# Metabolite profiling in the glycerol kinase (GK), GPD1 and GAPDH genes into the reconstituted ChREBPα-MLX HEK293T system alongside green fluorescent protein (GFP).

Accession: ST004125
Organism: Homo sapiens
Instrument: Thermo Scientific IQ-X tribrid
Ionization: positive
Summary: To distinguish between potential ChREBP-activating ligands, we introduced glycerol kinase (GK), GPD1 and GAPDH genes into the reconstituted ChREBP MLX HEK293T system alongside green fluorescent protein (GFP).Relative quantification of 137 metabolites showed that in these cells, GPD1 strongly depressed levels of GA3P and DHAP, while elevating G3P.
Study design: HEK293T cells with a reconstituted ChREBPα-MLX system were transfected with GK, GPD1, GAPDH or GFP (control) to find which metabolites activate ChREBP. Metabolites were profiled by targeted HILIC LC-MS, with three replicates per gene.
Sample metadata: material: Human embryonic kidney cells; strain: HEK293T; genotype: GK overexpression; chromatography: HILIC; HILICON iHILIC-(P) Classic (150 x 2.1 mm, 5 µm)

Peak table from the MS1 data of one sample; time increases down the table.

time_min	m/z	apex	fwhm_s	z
2.12	174.113	2.9e5	14	-
2.12	298.275	2.5e5	8	-
2.12	182.081	2.1e5	8	-
2.12	206.048	1.8e5	9	-
2.12	504.344	1.8e5	6	-
2.12	516.307	1.8e5	6	-
2.12	250.165	1.2e5	9	-
2.12	131.016	1.1e5	6	-
2.12	280.264	9.5e4	6	-
2.12	102.037	8.3e4	6	-
2.12	250.129	6.7e4	9	-
2.12	130.032	5.9e4	9	-
2.12	298.186	4.4e4	6	-
2.12	102.066	3.7e4	87	-
2.14	343.296	5.5e5	6	-
2.14	482.325	4.2e5	6	-
2.14	233.150	3.7e5	8	-
2.14	160.076	2.9e5	6	-
2.14	252.090	2.7e5	6	-
2.14	172.097	2.4e5	8	-
2.14	205.064	2.2e5	6	-
2.14	184.097	1.9e5	8	-
2.14	229.119	1.8e5	6	-
2.14	98.060	1.2e5	11	-
2.14	233.139	1.0e5	9	-
2.14	89.061	8.1e4	9	-
2.14	265.112	6.8e4	14	-
2.14	345.214	5.6e4	11	-
2.14	269.108	4.7e4	21	-
2.14	204.143	4.1e4	6	-
2.14	391.209	3.6e4	11	-
2.17	162.059	5.0e5	5	-
2.17	285.091	3.9e5	6	-
2.17	277.119	3.5e5	6	-
2.17	216.123	1.4e5	8	-
2.17	247.111	1.4e5	12	-
2.17	281.150	1.3e5	8	-
2.17	176.092	1.1e5	18	-
2.17	173.038	1.1e5	6	-
2.17	217.064	1.1e5	6	-
